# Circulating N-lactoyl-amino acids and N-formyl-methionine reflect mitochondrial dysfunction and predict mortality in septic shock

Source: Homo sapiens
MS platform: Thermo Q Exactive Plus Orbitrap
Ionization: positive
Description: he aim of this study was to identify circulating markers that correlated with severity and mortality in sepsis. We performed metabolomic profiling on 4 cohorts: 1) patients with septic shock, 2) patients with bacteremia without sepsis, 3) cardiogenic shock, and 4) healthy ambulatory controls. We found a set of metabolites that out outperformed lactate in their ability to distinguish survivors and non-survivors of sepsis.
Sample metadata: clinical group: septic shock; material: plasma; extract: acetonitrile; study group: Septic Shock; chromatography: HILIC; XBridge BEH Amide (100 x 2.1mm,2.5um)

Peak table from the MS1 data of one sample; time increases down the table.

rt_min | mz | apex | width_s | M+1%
4.10 | 345.213 | 1.4e5 | 8 | -
4.10 | 655.612 | 1.2e5 | 8 | -
4.10 | 174.112 | 1.1e5 | 7 | -
4.10 | 156.102 | 9.6e4 | 11 | -
4.10 | 593.375 | 9.2e4 | 9 | -
4.10 | 673.625 | 9.0e4 | 27 | -
4.10 | 228.076 | 8.6e4 | 7 | -
4.10 | 586.707 | 7.2e4 | 11 | -
4.10 | 699.639 | 6.9e4 | 14 | -
4.12 | 167.084 | 1.2e6 | 7 | -
4.12 | 91.054 | 1.1e6 | 6 | 11
4.12 | 190.086 | 8.9e5 | 7 | -
4.12 | 198.062 | 5.8e5 | 6 | -
4.12 | 158.118 | 4.7e5 | 8 | -
4.12 | 77.038 | 4.6e5 | 5 | -
4.12 | 207.113 | 4.4e5 | 7 | -
4.12 | 148.076 | 2.6e5 | 6 | -
4.12 | 282.027 | 2.1e5 | 9 | -
4.12 | 102.046 | 2.0e5 | 7 | -
4.12 | 79.054 | 2.0e5 | 5 | -
4.12 | 325.162 | 1.8e5 | 5 | -
4.12 | 666.388 | 1.6e5 | 5 | -
4.12 | 586.373 | 1.6e5 | 24 | -
4.12 | 105.070 | 1.5e5 | 6 | -
4.12 | 119.073 | 1.4e5 | 9 | -
4.12 | 479.127 | 1.4e5 | 7 | -
4.12 | 99.067 | 1.3e5 | 54 | -
4.12 | 760.583 | 1.3e5 | 14 | -
4.12 | 386.238 | 1.2e5 | 6 | -
4.12 | 229.154 | 1.0e5 | 9 | -
4.12 | 387.084 | 1.0e5 | 5 | -
4.12 | 170.092 | 1.0e5 | 14 | -
4.12 | 240.123 | 8.6e4 | 9 | -
4.12 | 682.029 | 8.3e4 | 10 | -
4.12 | 155.082 | 7.7e4 | 8 | -
4.12 | 317.161 | 7.2e4 | 16 | -
4.12 | 323.053 | 7.2e4 | 5 | -
4.12 | 147.113 | 6.9e4 | 7 | -
4.14 | 94.065 | 1.3e6 | 7 | 9
4.14 | 595.349 | 1.2e6 | 7 | 38
4.14 | 253.056 | 1.0e6 | 7 | -
4.14 | 136.076 | 1.0e6 | 7 | -
4.14 | 319.069 | 9.3e5 | 3 | -
4.14 | 247.048 | 8.7e5 | 6 | -
4.14 | 220.064 | 5.6e5 | 5 | -
4.14 | 130.050 | 4.6e5 | 8 | -
4.14 | 578.337 | 4.3e5 | 5 | -
4.14 | 275.124 | 3.1e5 | 7 | -
4.14 | 242.046 | 2.9e5 | 5 | -
4.14 | 163.086 | 2.7e5 | 6 | -
4.14 | 115.075 | 2.7e5 | 7 | -
4.14 | 339.166 | 2.7e5 | 6 | -
4.14 | 234.167 | 2.4e5 | 5 | -
4.14 | 220.044 | 2.4e5 | 6 | -
4.14 | 646.416 | 2.1e5 | 5 | -
4.14 | 758.569 | 1.9e5 | 15 | 37
4.14 | 622.363 | 1.9e5 | 5 | -
4.14 | 409.066 | 1.7e5 | 6 | -
4.14 | 174.055 | 1.7e5 | 8 | -
4.14 | 371.123 | 1.6e5 | 6 | -
4.14 | 228.026 | 1.5e5 | 9 | -
4.14 | 236.171 | 1.5e5 | 5 | -
4.14 | 284.022 | 1.1e5 | 7 | -
4.14 | 609.327 | 1.1e5 | 9 | -
4.14 | 126.066 | 1.0e5 | 19 | -
4.14 | 408.179 | 1.0e5 | 15 | -
4.14 | 417.165 | 9.1e4 | 13 | -
4.14 | 314.149 | 8.3e4 | 12 | -
4.14 | 486.068 | 6.7e4 | 6 | -
4.16 | 534.312 | 6.6e5 | 5 | -
4.16 | 261.094 | 5.2e5 | 7 | -
4.16 | 202.107 | 5.1e5 | 7 | -
4.16 | 502.117 | 5.1e5 | 13 | 28
4.16 | 85.028 | 3.3e5 | 7 | -
4.16 | 477.213 | 2.9e5 | 10 | 26
4.16 | 144.066 | 2.5e5 | 8 | -
4.16 | 214.143 | 2.2e5 | 10 | -
4.16 | 397.111 | 2.0e5 | 7 | -
4.16 | 470.095 | 1.8e5 | 12 | -
4.16 | 391.284 | 1.8e5 | 89 | -
4.16 | 436.122 | 1.7e5 | 8 | -
4.16 | 297.105 | 1.6e5 | 6 | -
4.16 | 291.031 | 1.4e5 | 9 | -
4.16 | 204.042 | 1.3e5 | 8 | -
4.16 | 191.085 | 1.3e5 | 5 | -
4.16 | 651.371 | 1.0e5 | 7 | -
4.16 | 263.110 | 9.7e4 | 5 | -
4.16 | 664.368 | 9.2e4 | 7 | -
4.16 | 629.197 | 9.0e4 | 7 | -
4.16 | 206.045 | 8.3e4 | 9 | -
4.16 | 89.071 | 7.9e4 | 50 | -
4.17 | 490.285 | 7.5e5 | 5 | -
4.17 | 154.061 | 6.6e5 | 5 | -
4.17 | 591.317 | 3.5e5 | 9 | 45
4.17 | 304.154 | 3.1e5 | 8 | -
4.17 | 309.142 | 2.3e5 | 10 | -
4.17 | 203.053 | 2.0e5 | 10 | -
4.17 | 337.142 | 1.8e5 | 18 | -
4.17 | 448.113 | 1.8e5 | 13 | -
4.17 | 304.212 | 1.7e5 | 14 | -
4.17 | 135.003 | 1.6e5 | 10 | -
4.17 | 285.123 | 1.2e5 | 14 | -
4.17 | 112.051 | 9.0e4 | 8 | -
4.17 | 233.151 | 7.6e4 | 7 | -
4.19 | 446.259 | 7.6e5 | 5 | -
4.19 | 268.090 | 4.6e5 | 6 | -
4.19 | 203.139 | 1.9e5 | 6 | -
4.19 | 74.071 | 1.8e5 | 9 | -
4.19 | 284.064 | 1.5e5 | 5 | -
4.19 | 268.009 | 1.2e5 | 6 | -
4.19 | 260.075 | 8.4e4 | 5 | -
4.19 | 444.222 | 7.7e4 | 5 | -
4.19 | 138.013 | 7.1e4 | 9 | -
4.21 | 402.233 | 1.2e6 | 5 | 16
4.21 | 115.087 | 5.3e5 | 4 | -
4.21 | 304.162 | 5.0e5 | 7 | -
4.21 | 223.021 | 3.6e5 | 6 | -
4.21 | 326.146 | 3.4e5 | 7 | -
4.21 | 451.136 | 2.2e5 | 8 | -
4.21 | 176.139 | 1.7e5 | 18 | -
4.21 | 226.082 | 1.1e5 | 9 | -
4.21 | 287.124 | 1.0e5 | 6 | -
4.21 | 256.118 | 8.4e4 | 7 | -
4.21 | 311.146 | 8.3e4 | 7 | -
4.21 | 344.194 | 8.1e4 | 12 | -
4.21 | 82.945 | 7.0e4 | 6 | -
4.21 | 217.119 | 6.6e4 | 11 | -
4.23 | 358.207 | 1.3e6 | 5 | 13
4.23 | 176.066 | 1.3e6 | 6 | 8
4.23 | 248.043 | 4.0e5 | 7 | -
4.23 | 173.129 | 2.9e5 | 9 | -
4.23 | 144.982 | 2.6e5 | 20 | -
4.23 | 188.092 | 2.6e5 | 6 | -
4.23 | 407.189 | 2.4e5 | 5 | -
4.23 | 183.074 | 2.2e5 | 5 | -
4.23 | 420.204 | 2.0e5 | 12 | -
4.23 | 341.098 | 2.0e5 | 5 | -
4.23 | 319.116 | 1.9e5 | 5 | -
4.23 | 593.877 | 1.4e5 | 5 | -
4.23 | 289.070 | 1.3e5 | 11 | -
4.23 | 75.031 | 1.0e5 | 6 | -
4.23 | 170.081 | 9.4e4 | 6 | -
4.23 | 153.090 | 8.2e4 | 5 | -
4.23 | 89.035 | 7.8e4 | 20 | -
4.23 | 375.082 | 7.7e4 | 5 | -
4.23 | 73.028 | 6.9e4 | 5 | -
4.23 | 395.195 | 6.8e4 | 16 | -
4.25 | 319.136 | 3.4e5 | 4 | -
4.25 | 146.118 | 2.3e5 | 8 | -
4.25 | 250.038 | 1.1e5 | 9 | -
4.25 | 117.114 | 1.0e5 | 8 | -
4.25 | 585.228 | 8.1e4 | 5 | -
4.25 | 159.076 | 6.7e4 | 12 | -
4.27 | 273.048 | 1.0e6 | 7 | -
4.27 | 314.181 | 8.0e5 | 6 | -
4.27 | 176.029 | 5.7e5 | 5 | -
4.27 | 558.163 | 3.7e5 | 8 | 28
4.27 | 366.187 | 3.6e5 | 6 | -
4.27 | 667.275 | 2.2e5 | 5 | -
4.27 | 217.068 | 1.9e5 | 8 | -
4.27 | 672.358 | 1.7e5 | 5 | -
4.27 | 224.064 | 8.9e4 | 5 | -
4.27 | 235.093 | 7.6e4 | 7 | -
4.29 | 536.181 | 1.1e6 | 9 | 28
4.29 | 283.033 | 7.4e5 | 6 | 11
4.29 | 558.291 | 3.2e5 | 12 | -
4.29 | 187.058 | 3.1e5 | 6 | -
4.29 | 90.055 | 3.0e5 | 5 | -
4.29 | 137.069 | 2.9e5 | 11 | -
4.29 | 563.246 | 2.9e5 | 12 | 25
4.29 | 132.066 | 2.8e5 | 6 | -
4.29 | 640.369 | 1.8e5 | 5 | -
4.29 | 371.032 | 1.3e5 | 6 | -
4.29 | 103.050 | 1.1e5 | 8 | -
4.29 | 97.076 | 1.1e5 | 12 | -
4.29 | 594.234 | 1.0e5 | 5 | -
4.29 | 327.156 | 1.0e5 | 5 | -
4.29 | 301.118 | 1.0e5 | 20 | -
4.29 | 286.115 | 1.0e5 | 12 | -
4.29 | 70.065 | 6.3e4 | 14 | -
4.31 | 245.077 | 9.7e5 | 6 | 8
4.31 | 582.126 | 5.3e5 | 7 | 18
4.31 | 598.088 | 5.2e5 | 6 | 22
4.31 | 289.041 | 4.3e5 | 8 | -
4.31 | 230.139 | 3.9e5 | 7 | -
4.31 | 275.110 | 3.8e5 | 5 | -
4.31 | 255.134 | 2.8e5 | 5 | -
4.31 | 200.092 | 2.5e5 | 5 | -
4.31 | 192.102 | 1.8e5 | 7 | -
4.31 | 533.110 | 1.8e5 | 6 | -
4.31 | 143.082 | 1.7e5 | 14 | -
4.31 | 223.108 | 1.6e5 | 7 | -
4.31 | 604.109 | 1.4e5 | 5 | -
4.31 | 618.385 | 1.4e5 | 8 | -
4.31 | 155.045 | 1.3e5 | 6 | -
4.31 | 277.105 | 1.2e5 | 5 | -
4.31 | 286.061 | 9.1e4 | 7 | -
4.31 | 256.058 | 7.9e4 | 7 | -
4.31 | 654.008 | 7.0e4 | 6 | -
4.31 | 305.015 | 6.5e4 | 5 | -
4.33 | 253.128 | 1.2e6 | 6 | -
4.33 | 186.113 | 1.2e6 | 6 | -
4.33 | 270.155 | 1.1e6 | 5 | 12
4.33 | 128.071 | 7.4e5 | 7 | -
4.33 | 396.043 | 7.1e5 | 6 | 13
4.33 | 519.088 | 6.4e5 | 7 | 22
4.33 | 263.139 | 6.1e5 | 6 | -
4.33 | 374.035 | 2.7e5 | 6 | -
4.33 | 209.056 | 2.4e5 | 6 | -
4.33 | 561.073 | 1.9e5 | 8 | -
4.33 | 126.012 | 1.2e5 | 7 | -
4.33 | 125.004 | 1.1e5 | 7 | -
4.33 | 224.101 | 1.1e5 | 8 | -
4.33 | 324.058 | 1.1e5 | 6 | -
4.33 | 563.070 | 9.2e4 | 6 | -
4.33 | 71.060 | 7.6e4 | 10 | -
4.33 | 638.355 | 7.4e4 | 6 | -
4.33 | 539.185 | 7.3e4 | 6 | -
4.33 | 368.048 | 6.7e4 | 5 | -
4.33 | 158.129 | 6.3e4 | 8 | -
4.33 | 167.027 | 6.2e4 | 7 | -
4.33 | 609.057 | 6.1e4 | 10 | -
4.33 | 147.047 | 6.0e4 | 6 | -
4.33 | 156.023 | 5.8e4 | 6 | -
4.35 | 242.068 | 1.2e6 | 6 | 22
4.35 | 94.065 | 1.0e6 | 11 | 8
4.35 | 142.086 | 7.9e5 | 6 | -
4.35 | 215.064 | 2.3e5 | 6 | -
4.35 | 473.064 | 1.9e5 | 7 | -
4.35 | 303.200 | 1.7e5 | 6 | -
4.35 | 203.116 | 1.7e5 | 8 | -
4.35 | 347.221 | 9.9e4 | 10 | -
4.35 | 288.180 | 9.5e4 | 14 | -
4.35 | 559.294 | 9.4e4 | 12 | -
4.35 | 210.021 | 8.8e4 | 6 | -
4.35 | 546.254 | 7.4e4 | 6 | -
4.35 | 172.133 | 7.2e4 | 6 | -
4.35 | 352.053 | 6.1e4 | 5 | -
4.35 | 606.348 | 6.0e4 | 7 | -
4.35 | 184.528 | 6.0e4 | 7 | -
4.37 | 199.001 | 1.0e6 | 48 | -
4.37 | 231.084 | 7.5e5 | 5 | -
4.37 | 159.113 | 5.6e5 | 6 | -
4.37 | 258.074 | 5.4e5 | 5 | 10
4.37 | 200.997 | 3.6e5 | 50 | -
4.37 | 176.128 | 2.0e5 | 6 | -
4.37 | 632.398 | 1.5e5 | 5 | -
4.37 | 337.176 | 1.3e5 | 8 | -
4.37 | 134.118 | 1.1e5 | 53 | -
4.37 | 230.150 | 8.8e4 | 5 | -
4.37 | 623.390 | 8.2e4 | 8 | -
4.37 | 495.046 | 6.3e4 | 5 | -
4.37 | 168.077 | 6.0e4 | 15 | -
4.37 | 202.994 | 5.9e4 | 11 | -
4.39 | 165.014 | 6.0e5 | 7 | -
4.39 | 304.162 | 5.8e5 | 6 | -
4.39 | 284.064 | 4.8e5 | 6 | -
4.39 | 240.084 | 4.8e5 | 5 | -
4.39 | 152.071 | 4.8e5 | 5 | -
4.39 | 100.076 | 3.4e5 | 6 | -
4.39 | 135.044 | 2.5e5 | 6 | -
4.39 | 218.102 | 1.4e5 | 6 | -
4.39 | 247.106 | 1.4e5 | 6 | -
4.39 | 413.017 | 1.2e5 | 7 | -
4.39 | 243.134 | 1.2e5 | 8 | -
4.39 | 340.196 | 1.2e5 | 5 | -
4.39 | 616.369 | 1.2e5 | 6 | -
4.39 | 223.169 | 1.0e5 | 6 | -
4.41 | 564.185 | 1.0e6 | 7 | 28
4.41 | 221.092 | 6.6e5 | 6 | -
4.41 | 140.037 | 2.3e5 | 5 | -
4.41 | 243.074 | 2.2e5 | 6 | -
4.41 | 274.165 | 1.8e5 | 7 | -
4.41 | 194.065 | 1.6e5 | 6 | -
4.41 | 349.197 | 1.5e5 | 6 | -
4.41 | 228.994 | 1.5e5 | 8 | -
4.41 | 172.083 | 1.2e5 | 5 | -
4.41 | 279.134 | 9.4e4 | 12 | -
4.43 | 176.066 | 1.2e6 | 6 | -
4.43 | 162.112 | 9.0e5 | 5 | -
4.43 | 348.238 | 4.0e5 | 5 | -
4.43 | 171.113 | 3.7e5 | 7 | -
4.43 | 353.192 | 2.2e5 | 8 | -
4.43 | 275.124 | 2.1e5 | 7 | -
4.43 | 237.019 | 2.1e5 | 7 | -
4.43 | 197.078 | 2.0e5 | 5 | -
4.43 | 319.116 | 1.6e5 | 5 | -
4.43 | 220.108 | 1.6e5 | 33 | -
4.43 | 341.098 | 1.6e5 | 6 | -
4.43 | 304.154 | 1.4e5 | 6 | -
4.43 | 115.075 | 1.3e5 | 6 | -
4.43 | 107.967 | 9.5e4 | 8 | -
4.43 | 479.243 | 8.2e4 | 5 | -
4.43 | 237.087 | 7.9e4 | 6 | -
4.43 | 97.065 | 7.1e4 | 5 | -
4.43 | 184.001 | 6.7e4 | 5 | -
4.43 | 135.109 | 6.2e4 | 5 | -
4.45 | 188.128 | 1.0e6 | 6 | 8
4.45 | 158.081 | 4.6e5 | 6 | -
4.45 | 215.103 | 3.4e5 | 5 | -
4.45 | 80.948 | 1.9e5 | 11 | -
4.45 | 297.106 | 1.7e5 | 6 | -
4.45 | 392.095 | 1.4e5 | 6 | -
4.45 | 156.065 | 1.2e5 | 6 | -
4.45 | 98.060 | 9.1e4 | 21 | -
4.45 | 82.065 | 8.3e4 | 7 | -
4.45 | 122.064 | 7.2e4 | 10 | -
4.45 | 82.945 | 6.4e4 | 7 | -
4.47 | 194.079 | 5.6e5 | 8 | -
4.47 | 220.166 | 2.8e5 | 6 | -
4.47 | 324.080 | 1.5e5 | 7 | -
4.47 | 164.071 | 8.8e4 | 8 | -
4.49 | 122.081 | 1.0e6 | 6 | -
4.49 | 206.040 | 4.6e5 | 6 | -
4.49 | 199.058 | 1.9e5 | 4 | -
4.49 | 120.066 | 1.6e5 | 7 | -
4.49 | 242.113 | 8.5e4 | 6 | -
4.51 | 230.139 | 1.3e6 | 6 | 11
4.51 | 128.071 | 1.2e6 | 6 | 5
4.51 | 162.076 | 1.0e6 | 6 | -
4.51 | 204.087 | 1.0e6 | 11 | 9
4.51 | 187.058 | 9.7e5 | 6 | -
4.51 | 129.102 | 8.4e5 | 6 | 5
4.51 | 277.176 | 7.5e5 | 5 | -
4.51 | 284.020 | 2.9e5 | 7 | -
4.51 | 208.094 | 2.8e5 | 6 | -
4.51 | 165.076 | 2.8e5 | 5 | -
4.51 | 415.114 | 2.5e5 | 5 | -
4.51 | 470.095 | 2.4e5 | 10 | -
4.51 | 160.097 | 2.3e5 | 6 | -
4.51 | 182.102 | 2.3e5 | 5 | -
4.51 | 182.081 | 2.3e5 | 11 | -
4.51 | 75.055 | 2.1e5 | 20 | -
4.51 | 128.954 | 2.0e5 | 5 | -
4.51 | 126.055 | 1.7e5 | 11 | -
4.51 | 592.369 | 1.7e5 | 6 | -
4.51 | 346.222 | 1.5e5 | 7 | -
4.51 | 191.082 | 1.5e5 | 6 | -
4.51 | 120.102 | 1.4e5 | 6 | -
4.51 | 74.071 | 1.3e5 | 5 | -
4.51 | 247.079 | 1.2e5 | 7 | -
4.51 | 147.022 | 1.0e5 | 5 | -
4.51 | 281.111 | 9.3e4 | 5 | -
4.51 | 264.034 | 8.4e4 | 7 | -
4.51 | 98.071 | 8.0e4 | 73 | -
4.51 | 492.143 | 7.9e4 | 7 | -
4.51 | 386.124 | 7.9e4 | 6 | -
4.51 | 200.005 | 7.8e4 | 41 | -
4.51 | 136.048 | 7.6e4 | 11 | -
4.51 | 76.039 | 7.3e4 | 14 | -
4.51 | 216.033 | 7.2e4 | 7 | -
4.51 | 121.040 | 7.2e4 | 5 | -
4.51 | 127.087 | 7.1e4 | 7 | -
4.51 | 585.270 | 6.0e4 | 6 | -
4.53 | 132.066 | 1.0e6 | 6 | -
4.53 | 144.066 | 7.1e5 | 5 | -
4.53 | 162.014 | 7.1e5 | 4 | -
4.53 | 204.044 | 6.5e5 | 6 | -
4.53 | 306.002 | 6.4e5 | 7 | -
4.53 | 154.047 | 5.0e5 | 6 | -
4.53 | 359.124 | 3.1e5 | 7 | -
4.53 | 215.064 | 2.7e5 | 5 | -
4.53 | 295.132 | 2.7e5 | 5 | -
4.53 | 430.161 | 2.4e5 | 7 | -
4.53 | 548.234 | 2.2e5 | 6 | -
4.53 | 465.169 | 2.0e5 | 6 | -
4.53 | 279.031 | 2.0e5 | 6 | -
4.53 | 188.176 | 1.7e5 | 37 | -
4.53 | 170.118 | 1.4e5 | 7 | -
4.53 | 477.213 | 1.3e5 | 8 | -
4.53 | 90.055 | 1.2e5 | 8 | -
4.53 | 321.976 | 9.6e4 | 5 | -
4.53 | 283.140 | 9.4e4 | 5 | -
4.53 | 327.984 | 8.8e4 | 5 | -
4.53 | 288.087 | 8.6e4 | 8 | -
4.53 | 72.044 | 7.7e4 | 8 | -
4.53 | 116.082 | 7.0e4 | 5 | -
4.53 | 263.056 | 6.7e4 | 6 | -
4.53 | 87.044 | 6.5e4 | 6 | -
4.55 | 102.055 | 1.4e6 | 6 | -
4.55 | 194.022 | 9.3e5 | 5 | -
4.55 | 148.043 | 6.5e5 | 6 | -
4.55 | 85.028 | 6.3e5 | 6 | -
4.55 | 151.058 | 4.8e5 | 6 | -
4.55 | 87.026 | 4.6e5 | 6 | -
4.55 | 102.037 | 4.3e5 | 5 | -
4.55 | 350.121 | 4.0e5 | 5 | -
4.55 | 217.118 | 3.8e5 | 5 | -
4.55 | 251.075 | 3.8e5 | 5 | -
4.55 | 433.071 | 3.2e5 | 6 | -
4.55 | 157.061 | 2.9e5 | 6 | -
4.55 | 240.121 | 2.3e5 | 6 | -
4.55 | 239.100 | 2.0e5 | 5 | -
4.55 | 151.055 | 1.9e5 | 6 | -
4.55 | 134.031 | 1.6e5 | 5 | -
4.55 | 212.090 | 1.6e5 | 11 | -
4.55 | 356.141 | 1.6e5 | 5 | -
4.55 | 243.139 | 1.5e5 | 6 | -
4.55 | 558.163 | 1.5e5 | 13 | -
4.55 | 219.136 | 1.4e5 | 6 | -
